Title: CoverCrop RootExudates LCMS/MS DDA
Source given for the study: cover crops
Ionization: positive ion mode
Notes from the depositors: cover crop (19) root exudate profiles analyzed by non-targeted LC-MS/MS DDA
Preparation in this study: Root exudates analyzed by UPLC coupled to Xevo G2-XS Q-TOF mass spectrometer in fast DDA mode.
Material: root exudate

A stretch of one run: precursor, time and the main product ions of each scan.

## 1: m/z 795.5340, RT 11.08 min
123.0932;39.2
325.0082;37.3
446.6523;39.2
452.9580;35.3
478.3475;66.7
491.2780;47.1
492.2411;39.2
497.8768;39.2
567.1946;41.2
572.9581;39.2
608.8461;72.5
635.9011;100.0
665.7501;47.1
728.0142;39.2
735.4131;45.1
742.7177;37.3
755.3636;35.3
765.4445;52.9
788.0544;35.3

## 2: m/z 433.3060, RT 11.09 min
84.0054;37.7
111.0837;45.9
126.0655;32.8
135.1166;29.5
139.1107;36.1
145.0976;29.5
185.8848;36.1
194.1577;36.1
207.1323;52.4
227.1469;59.0
234.0638;31.1
255.2076;50.8
266.0717;31.1
275.1226;36.1
301.0873;32.8
305.2489;37.7
315.1425;29.5
321.2788;32.8
335.3106;29.5
337.8794;47.6
352.2410;29.5
393.1581;44.3
393.2209;47.6
415.0995;100.0

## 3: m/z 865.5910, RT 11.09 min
115.0729;10.6
133.0874;9.0
177.0844;8.6
210.0122;7.8
342.2241;8.2
355.1484;9.0
357.2648;8.6
363.2011;7.8
460.9211;25.8
499.0084;12.3
534.8265;9.8
582.1322;7.4
615.4234;9.8
707.3754;16.8
735.5441;7.4
779.0095;11.9
784.3677;7.4
820.7901;8.2
848.2961;7.4
848.4987;7.4
857.8958;17.6
865.5906;100.0

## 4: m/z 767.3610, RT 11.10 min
177.1153;3.6
204.0779;3.1
209.1102;3.9
221.1397;3.1
376.2467;3.1
462.1604;3.9
475.0661;2.8
486.0982;3.0
497.2386;2.8
620.1909;4.4
665.5222;3.1
668.3428;3.8
686.9878;3.9
709.3842;6.1
713.1763;3.1
730.3678;3.1
743.5711;2.8
767.3662;100.0

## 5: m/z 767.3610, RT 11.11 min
205.0356;5.3
255.1300;4.8
324.3249;4.8
493.1740;10.2
509.1376;4.8
541.7252;4.8
594.0800;4.8
620.9868;5.9
708.4786;5.3
709.0753;6.4
721.2755;5.6
722.2314;5.3
727.0109;5.1
728.2923;5.3
767.3638;100.0

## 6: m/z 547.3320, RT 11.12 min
99.0433;41.9
109.0991;29.2
109.1054;100.0
173.0840;32.8
186.0706;32.8
189.0512;43.7
205.1648;45.6
212.1594;32.8
259.1753;41.9
266.1775;32.8
292.2326;34.6
324.1963;43.7
348.1619;52.9
368.8958;76.6
376.3330;34.6
425.9360;47.4
444.2047;32.8
450.2375;34.6
455.3117;43.7
459.2515;38.3
461.2639;54.7
472.7416;74.8
486.4123;89.3
489.2081;32.8
504.3213;36.5
529.3768;85.6

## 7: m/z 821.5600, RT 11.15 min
421.0027;4.3
427.2786;8.8
452.3203;5.5
477.9629;5.9
486.2220;7.4
542.1861;10.9
574.2557;3.7
683.2833;3.7
707.4025;5.3
743.4463;3.7
744.9791;8.0
772.0587;5.1
821.5701;100.0

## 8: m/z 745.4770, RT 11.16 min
195.1145;8.2
264.1420;8.6
291.2208;3.7
360.6756;4.8
503.0139;3.2
515.9826;8.9
517.9728;3.2
535.0043;3.2
535.0800;3.2
547.3341;7.3
547.9904;3.9
574.8879;3.4
583.4065;3.7
646.3121;3.6
649.4506;3.4
660.3636;3.2
672.8742;4.6
679.2848;3.2
701.3486;3.6
705.2126;3.2
745.4796;100.0

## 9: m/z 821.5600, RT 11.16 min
117.9590;3.3
269.1938;3.5
295.2155;3.0
295.2650;3.4
304.1388;3.5
320.8961;3.4
419.9356;2.5
461.2483;3.1
476.8437;2.5
510.1349;2.6
571.0152;3.4
691.6575;2.7
696.3459;3.0
707.9556;3.7
775.1042;2.6
776.4739;2.5
783.7981;2.6
789.4982;3.1
821.5647;100.0

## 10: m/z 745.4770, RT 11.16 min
145.1168;4.1
249.1932;4.7
251.1428;3.7
255.0608;3.5
317.2032;5.1
360.0269;4.1
385.1673;4.1
397.7613;6.2
505.1741;9.0
520.9276;5.1
525.4355;3.9
571.2466;4.7
587.8645;8.6
615.3379;4.9
620.3721;4.3
649.4590;3.5
650.6235;5.5
665.3977;9.7
665.4257;7.0
710.5604;4.5
745.4809;100.0

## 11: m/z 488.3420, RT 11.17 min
163.1097;44.4
179.1126;46.7
214.9832;55.6
221.1519;40.0
233.0642;48.9
242.1164;57.8
257.0339;40.0
309.1681;51.1
333.1494;40.0
339.2229;46.7
365.1031;46.7
365.1852;46.7
387.2677;66.7
387.8274;42.2
389.6985;44.4
401.3405;44.4
407.2316;77.8
410.1489;40.0
413.0918;46.7
427.2927;55.6
431.2997;46.7
444.1197;100.0
447.2639;46.7
448.3544;48.9
459.3502;64.4

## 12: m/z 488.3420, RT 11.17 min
202.9238;69.9
249.1765;28.6
289.0984;28.6
290.2234;31.8
301.2234;87.3
319.7113;47.6
331.1765;34.9
341.0687;38.1
353.0662;31.8
365.1721;33.3
386.2979;33.3
401.3295;38.1
427.2882;39.7
427.3029;47.6
428.2870;39.7
429.3037;34.9
429.3318;30.2
445.2370;55.5
449.2622;30.2
460.3065;100.0
471.3524;46.0

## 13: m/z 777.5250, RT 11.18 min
107.9657;7.5
135.1143;9.5
140.0676;9.5
147.0990;8.3
151.1566;13.7
230.0459;8.7
317.2408;8.3
485.1551;12.9
566.8453;9.5
655.4349;11.2
672.6713;13.3
681.1746;8.3
685.0118;8.7
692.4823;15.8
711.8953;8.7
718.0866;7.5
760.3725;20.3
777.5179;100.0

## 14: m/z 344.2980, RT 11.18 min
89.0567;100.0
135.9312;74.1
137.1353;88.9
176.0616;74.1
220.2016;66.7
261.1708;74.1
317.1987;77.8
330.1551;85.2

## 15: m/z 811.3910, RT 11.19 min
133.0900;5.9
175.1163;3.8
208.2157;5.4
328.1973;7.3
371.2368;6.1
392.8397;6.1
501.0886;3.8
539.8533;4.0
543.2510;5.2
579.5497;3.8
598.3650;4.2
657.4979;4.8
676.8070;5.0
683.0993;4.0
706.9571;5.2
707.4168;3.8
728.0094;4.8
769.4031;4.6
771.3053;6.3
811.3942;100.0

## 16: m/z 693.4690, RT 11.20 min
184.0737;48.1
211.1278;48.1
267.0845;36.5
306.1307;34.6
330.7538;34.6
359.2169;100.0
403.2832;42.3
407.2707;38.4
420.2105;61.5
428.8132;82.7
473.1769;36.5
474.7142;48.1
475.3577;69.2
511.2630;40.4
582.7047;36.5
590.2376;34.6
612.3304;42.3
636.4086;36.5
639.4936;36.5
676.6654;36.5

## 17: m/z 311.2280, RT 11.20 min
81.0688;6.3
97.1036;5.4
98.9830;5.4
100.9524;6.6
109.0737;4.9
116.1128;10.5
133.0040;8.1
159.1223;9.5
163.0909;18.3
170.9966;5.1
171.1133;5.4
203.1785;4.6
270.2806;100.0
271.2866;18.5
271.3012;12.4

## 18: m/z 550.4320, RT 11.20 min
89.0612;25.7
140.9060;25.7
189.0608;27.1
189.1236;25.7
225.1732;42.9
239.2469;48.6
245.0797;35.7
253.2159;27.1
258.2261;65.7
291.1056;25.7
301.1063;28.6
302.2561;58.5
303.2433;31.4
380.9400;34.3
383.1904;25.7
401.1477;27.1
422.0501;30.0
446.3153;25.7
447.3145;52.8
469.2299;87.1
487.3362;30.0
496.0653;31.4
505.1961;30.0
509.2040;34.3
532.4726;100.0
535.8513;28.6
539.3098;25.7

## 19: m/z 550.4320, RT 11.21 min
127.0839;39.1
138.0985;26.1
145.1147;29.3
193.0852;25.0
197.0993;19.6
209.1123;20.6
239.2161;46.7
302.2525;100.0
319.2195;19.6
327.8306;19.6
332.0102;29.3
333.1893;20.6
341.1850;25.0
365.2999;22.8
383.1639;31.0
383.1792;41.4
385.1188;26.1
387.2235;20.6
437.1190;19.6
467.3308;41.3
514.4399;22.8
532.4550;19.6
533.3313;28.3

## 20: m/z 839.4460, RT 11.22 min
81.0748;6.0
145.1053;4.7
197.8708;3.5
235.1554;4.0
295.2042;3.3
303.1016;8.2
341.8002;3.5
348.9409;3.5
386.1867;3.3
407.0416;3.6
445.9567;3.8
529.4068;6.5
623.6027;4.0
636.5684;3.8
677.4186;6.7
711.9661;3.3
716.9188;3.5
720.8118;4.4
777.0063;3.3
793.1604;4.5
794.3313;3.8
798.2266;8.4
798.7582;3.8
805.3774;3.3
821.8365;3.5
839.4550;100.0

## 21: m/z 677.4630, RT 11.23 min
132.0914;53.1
201.1369;51.6
210.1202;100.0
259.1742;31.2
281.1861;62.5
337.1272;28.1
365.0913;32.8
448.2597;37.5
469.8438;31.2
479.2518;32.8
501.7068;48.4
532.0922;50.0
544.1216;93.8
557.1703;32.8
609.2852;34.4
649.4148;43.8
655.3948;31.2

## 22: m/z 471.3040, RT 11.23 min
137.9730;10.4
161.0277;23.8
176.0254;9.3
176.0423;24.4
179.0682;10.4
186.1350;18.7
197.9320;11.4
232.0983;54.4
232.1102;31.6
275.1103;10.4
291.2471;16.6
320.1546;9.8
330.1736;23.3
383.2307;20.7
393.2780;10.9
413.3360;14.0
423.3306;15.6
430.2118;12.4
430.3102;9.3
431.2144;10.4
431.3020;100.0
437.2554;11.4
453.2691;16.1

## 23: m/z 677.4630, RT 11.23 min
117.0954;42.9
142.0990;64.3
184.0701;52.4
285.1544;54.8
307.1864;61.9
317.0477;54.8
349.0020;45.2
426.7036;57.2
427.0484;42.9
455.2870;80.9
460.9998;100.0
478.1870;64.3
506.2881;69.1
509.2784;59.5
524.9515;61.9
527.2441;57.2
532.3779;45.2
541.9150;52.4
544.7255;47.6
567.3307;42.9
584.8715;50.0
602.8472;69.1
619.3074;54.8
623.1828;78.6
631.2224;57.2
634.3090;80.9
640.9597;78.6
666.0526;45.2

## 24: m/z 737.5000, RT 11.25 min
124.1114;7.0
221.1433;17.8
249.1593;5.8
253.1165;7.0
352.9462;5.8
407.1599;5.2
436.2753;11.4
471.3322;9.6
509.4694;5.5
549.0969;13.4
565.3068;6.7
599.7879;7.6
689.3926;6.4
696.3969;6.7
697.4108;7.3
725.6501;5.8
737.5106;100.0

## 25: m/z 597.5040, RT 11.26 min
70.0660;7.7
115.0872;99.3
123.9390;3.8
141.0587;3.8
149.9655;9.4
209.1888;6.1
224.1330;4.1
226.2203;3.8
281.2682;7.7
305.2586;21.4
305.2715;22.1
323.2722;100.0
324.2434;4.5
324.2574;15.7
324.2767;29.1
341.2727;22.1
341.2877;47.8
341.3053;11.1
342.2779;4.9
359.2972;12.0
369.3145;5.7
371.3292;12.0
372.3361;13.0
385.9785;5.6
470.2934;4.7
499.3716;3.8
579.5227;9.4
579.5512;4.9

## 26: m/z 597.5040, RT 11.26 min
70.0616;5.3
71.0859;4.4
115.0878;96.5
116.0923;4.1
133.0911;8.0
141.0629;5.0
157.0933;8.2
209.1881;8.4
209.1947;3.6
305.2652;7.5
306.2702;4.6
323.2704;100.0
323.2929;5.8
324.2514;7.7
324.2692;11.9
324.2841;17.2
341.2685;19.8
341.2831;73.5
342.2920;11.9
359.2791;5.3
359.2931;13.4
371.3180;4.6
371.3322;5.5
372.3417;4.3
434.7977;3.7
440.8758;3.5
579.3961;7.3
579.5135;12.5

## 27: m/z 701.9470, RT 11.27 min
98.9173;54.7
238.8597;47.6
259.1956;45.2
265.1656;66.7
355.0644;52.4
356.8648;42.9
361.8881;88.1
393.1993;47.6
397.1771;61.9
397.2535;61.9
479.3428;54.7
485.1979;100.0
524.8293;85.7
564.2365;57.2
584.2945;42.9
587.0814;85.7
592.7115;47.6
616.9153;45.2
661.4543;42.9
661.8438;64.3
669.4413;45.2
670.7003;54.7
676.0834;47.6
680.3218;50.0
687.0626;50.0
693.4140;42.9

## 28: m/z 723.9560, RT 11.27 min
142.9551;40.9
356.8803;40.9
380.1240;54.6
391.4643;45.5
476.8318;40.9
530.4331;40.9
544.4064;45.5
554.8166;100.0
613.7400;40.9
624.9044;95.4
667.4612;47.7

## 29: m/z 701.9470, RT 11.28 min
101.0961;3.2
104.0630;2.6
177.1184;3.1
201.1112;3.1
215.1440;2.9
281.9240;3.1
304.7993;2.8
312.2227;4.1
345.0078;2.8
388.1749;4.8
388.6813;2.9
418.7887;3.8
421.3287;2.6
489.8234;2.8
503.3083;2.9
531.9136;2.6
559.7968;5.0
578.8308;2.6
580.8410;2.6
581.7766;2.8
620.1329;2.6
638.5571;2.8
643.3320;2.9
661.4086;5.3
661.4665;4.0
685.4597;2.8
685.5312;2.6
701.9510;100.0

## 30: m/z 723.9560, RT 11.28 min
151.1183;46.2
344.2194;56.4
376.3212;69.2
416.2255;61.5
442.3259;92.3
443.1497;53.9
447.9354;87.2
473.1604;46.2
480.0629;46.2
557.2974;46.2
589.3048;100.0
637.1740;46.2
639.2471;51.3
644.3228;69.2
683.2305;61.5
688.1764;46.2

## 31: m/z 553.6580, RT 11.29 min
129.0609;96.2
198.1991;36.5
283.1884;44.2
301.1379;42.3
313.9094;34.6
358.0795;55.8
366.0850;36.5
426.2651;40.4
438.2021;44.2
449.2645;46.2
450.7844;34.6
453.4046;67.3
454.9149;34.6
490.2820;100.0
510.3304;34.6
513.1799;36.5
523.8569;53.9
526.3445;34.6

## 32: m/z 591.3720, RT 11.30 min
89.0613;25.0
89.1088;17.7
100.1110;17.7
169.0065;14.5
252.1285;14.5
263.2664;16.1
266.9218;14.5
267.1268;29.8
308.2036;25.0
311.1168;17.7
321.0771;29.8
326.9694;53.2
371.0670;21.8
405.2564;52.4
415.0638;21.0
461.1322;21.0
503.6688;14.5
506.9097;14.5
509.3496;100.0
523.3073;14.5
534.3833;17.7
550.2885;16.1
585.8859;19.4

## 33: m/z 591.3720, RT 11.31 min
133.0870;54.3
175.0402;43.5
323.1391;45.6
333.2882;52.2
350.9758;39.1
399.2303;43.5
423.1029;39.1
434.2891;43.5
459.9997;39.1
464.8582;56.5
530.4454;80.4
532.2338;43.5
542.3820;45.6
563.3875;100.0
569.8725;58.7
574.4451;39.1
574.4808;43.5
575.4033;43.5
587.0270;47.8

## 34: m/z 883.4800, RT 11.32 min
310.2111;36.8
425.2491;26.5
466.2126;92.6
482.8231;35.3
499.9717;26.5
575.4982;26.5
662.6793;26.5
697.2168;100.0
714.1041;26.5
838.2150;63.2
838.9675;38.2

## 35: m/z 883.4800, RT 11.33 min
189.0242;5.8
291.0091;5.6
377.9749;6.1
409.7179;4.8
433.8253;7.4
545.2735;5.6
552.6307;5.8
629.2766;6.6
647.9200;4.8
716.1999;9.3
758.9889;5.0
764.1102;5.0
811.9774;5.6
846.6783;7.7
847.6715;6.4
848.0555;5.3
883.4774;100.0

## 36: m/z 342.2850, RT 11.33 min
80.9505;18.9
105.0623;32.1
120.9983;28.3
121.1025;17.0
149.0579;17.0
173.1436;17.0
192.1198;31.1
200.9690;17.0
213.0395;23.6
224.0983;37.7
236.9889;18.9
257.2110;17.0
269.1550;21.7
301.0692;18.9
301.0865;61.0
301.0977;45.5
309.1247;31.1
314.1972;30.2
324.2673;18.9
325.1983;17.0
325.2295;23.6
342.2823;100.0

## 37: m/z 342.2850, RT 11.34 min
95.0863;50.3
107.0845;19.0
110.1057;18.0
121.0784;22.8
133.0245;48.4
142.9510;18.0
185.0384;22.8
193.1022;18.0
210.0169;31.3
240.0954;28.5
241.0721;48.4
243.1788;20.0
274.9994;23.8
288.0599;20.9
298.2564;17.1
301.0449;17.1
301.0721;20.0
301.1738;18.0
302.0871;19.0
311.1889;31.3
315.2305;24.7
325.2072;63.6
342.2873;100.0

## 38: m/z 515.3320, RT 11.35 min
109.0982;25.7
163.0439;28.6
178.9133;35.7
189.0887;40.0
210.1183;94.3
243.1757;32.9
280.2956;25.7
281.1992;45.7
289.1318;67.2
302.1263;30.0
312.9818;31.4
399.2894;27.1
412.3009;27.1
457.3275;28.6
459.2658;25.7
469.1457;25.7
474.3521;51.5
474.3749;100.0
480.3169;25.7
498.3689;37.2

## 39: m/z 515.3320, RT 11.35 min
96.9296;18.8
203.0317;13.5
207.1014;17.3
208.8840;18.8
250.0199;16.6
275.1889;15.8
301.2153;36.9
329.9530;13.5
362.2923;23.3
390.9268;27.1
392.8441;19.6
399.0975;14.3
401.2750;14.3
413.3459;16.6
444.2487;13.5
475.1426;16.6
479.3683;15.8
496.4231;23.3
515.3273;100.0

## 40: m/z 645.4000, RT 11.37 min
105.0919;53.2
129.0937;59.6
130.0528;83.0
133.0903;40.4
135.0828;44.7
164.9255;40.4
177.1120;80.9
226.0997;68.1
261.1659;51.1
333.1182;40.4
365.0979;38.3
369.3124;63.8
372.9283;48.9
377.8606;55.3
400.2333;48.9
402.2305;40.4
411.1027;61.7
427.2283;42.6
461.3196;100.0
505.3583;40.4
564.9527;46.8
587.0674;44.7
602.2679;38.3
604.9636;55.3
605.2069;42.6
605.3715;38.3
621.8887;63.8
623.9061;42.6

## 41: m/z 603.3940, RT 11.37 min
97.1079;44.6
99.0831;38.5
243.8516;76.9
249.7959;32.3
301.0796;76.9
317.2058;50.8
329.0891;43.1
339.1974;44.6
343.1374;44.6
360.1034;27.7
389.2418;35.4
392.8310;30.8
395.3635;40.0
419.7232;36.9
427.9409;32.3
455.3127;36.9
457.2334;41.6
481.1275;30.8
505.3510;100.0
507.3585;33.9
519.3256;29.2
543.3917;60.0
569.3542;38.5
569.8950;83.1

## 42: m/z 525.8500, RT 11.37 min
90.0577;3.9
125.1178;5.8
147.1272;8.3
162.1057;4.1
205.0466;8.0
205.0550;9.6
217.0427;4.1
241.0919;6.2
241.8423;4.1
256.2619;7.6
259.1664;7.2
270.0754;5.4
283.1880;4.1
283.8659;4.3
297.2808;11.0
326.2828;4.3
327.1977;4.1
346.7905;4.1
364.1952;5.4
376.3438;4.1
400.9024;9.9
448.4170;4.3
461.3188;9.1
474.3307;6.8
485.0962;4.5
510.2942;5.0
517.8301;6.0
525.8503;100.0

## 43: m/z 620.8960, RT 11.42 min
107.9650;35.6
131.0424;35.6
151.1183;30.5
268.9053;44.1
273.9649;94.9
340.0436;30.5
379.3127;62.7
379.9336;40.7
386.9067;45.8
407.2595;33.9
417.1759;33.9
444.1065;35.6
446.7867;35.6
461.2731;30.5
486.2798;35.6
517.3010;35.6
519.3125;40.7
549.2853;33.9
564.3779;30.5
579.2762;42.4
581.2833;32.2
602.0676;100.0
602.3866;32.2
603.6050;33.9
620.8878;95.1

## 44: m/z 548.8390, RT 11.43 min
135.0915;37.5
172.1239;37.5
207.1173;100.0
210.9340;52.1
217.0925;81.2
235.1565;41.7
239.2320;45.8
285.3066;83.3
302.8112;41.7
324.2031;52.1
325.1195;70.8
341.0457;87.5
343.7005;43.7
383.0155;43.7
407.1468;50.0
430.9810;37.5
445.1031;37.5
505.3500;68.7
521.2593;37.5
531.3131;37.5

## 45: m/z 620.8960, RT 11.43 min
97.0679;29.7
160.0909;32.4
194.0901;25.7
199.0843;25.7
259.0968;28.4
274.1083;25.7
337.1773;24.3
338.7834;28.4
345.1597;28.4
411.8757;28.4
416.1229;41.9
437.2848;29.7
446.8984;39.2
453.1348;28.4
494.3111;35.1
495.2925;40.5
512.8110;100.0
533.3799;27.0
534.3230;24.3
541.4554;33.8
544.8506;37.8
577.3474;32.4
579.3257;37.8
583.3749;24.3

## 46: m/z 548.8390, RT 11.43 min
89.0612;7.4
101.0604;8.2
133.0777;8.6
133.0933;10.7
155.0729;8.2
207.1457;9.5
243.1721;9.1
247.0789;8.2
257.1337;9.9
295.1050;9.9
305.1738;12.4
305.2067;8.6
323.2225;32.1
359.9930;9.1
418.1516;36.7
418.2999;8.2
513.2297;9.9
548.8372;100.0

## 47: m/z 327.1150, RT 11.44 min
71.0882;29.2
112.9600;27.7
121.1017;29.2
125.0250;30.8
151.9793;50.8
162.9973;32.3
163.1186;38.5
176.1136;33.8
211.1438;29.2
216.8867;40.0
225.0733;36.9
227.1413;27.7
245.9646;40.0
253.1538;100.0
257.1476;35.4
285.1105;32.3
286.1006;27.7
286.3165;47.7
299.1734;27.7
311.3040;44.6

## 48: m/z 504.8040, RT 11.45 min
107.9691;69.1
147.0729;64.7
148.0646;27.9
164.9255;33.8
188.1119;51.5
213.9358;44.1
221.0880;47.1
244.1811;29.4
273.0242;36.8
293.2868;27.9
315.2405;38.2
326.1216;36.8
382.9864;44.1
383.1176;29.4
385.0746;32.4
389.3104;26.5
404.1105;26.5
418.0800;44.1
423.2126;42.6
423.2439;100.0
429.2808;33.8
443.3841;29.4
465.1599;33.8
465.3056;30.9
487.3792;48.5

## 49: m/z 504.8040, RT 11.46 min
100.1142;16.7
108.0860;28.3
129.8278;16.7
140.0718;19.2
170.1895;15.0
177.0165;25.8
189.9747;20.0
232.0972;16.7
258.8103;18.3
261.8695;15.0
296.0622;16.7
317.1830;100.0
325.9897;19.2
327.2888;15.8
336.9607;30.8
377.2003;18.3
419.2888;15.8
419.3251;17.5
446.3385;15.0
460.3012;15.8
465.3172;17.5
471.3616;23.3
476.3040;16.7
488.3016;15.0
496.3371;42.5
504.8022;20.0

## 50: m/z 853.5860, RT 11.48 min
123.0834;2.0
261.0779;1.4
266.7766;1.1
315.2032;1.7
343.8150;1.1
379.9685;1.0
399.1690;1.2
461.2973;1.1
482.3371;1.9
500.4737;2.8
510.2817;1.2
548.7429;1.7
581.0397;1.5
723.2427;1.1
723.7217;1.1
738.3670;1.4
753.0305;1.1
813.2357;1.1
814.2416;1.0
826.9338;1.3
850.2563;1.0
853.5868;100.0

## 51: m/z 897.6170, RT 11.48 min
150.0565;3.0
336.1042;3.5
432.6862;4.3
454.0106;5.2
480.2863;4.6
493.6823;3.5
553.7570;2.7
579.0156;2.9
615.2396;3.0
616.7415;2.9
661.3516;2.7
677.0905;2.9
794.9138;9.0
800.6797;2.7
803.9600;2.7
816.6174;3.2
863.5564;3.5
882.9388;3.7
897.6267;100.0
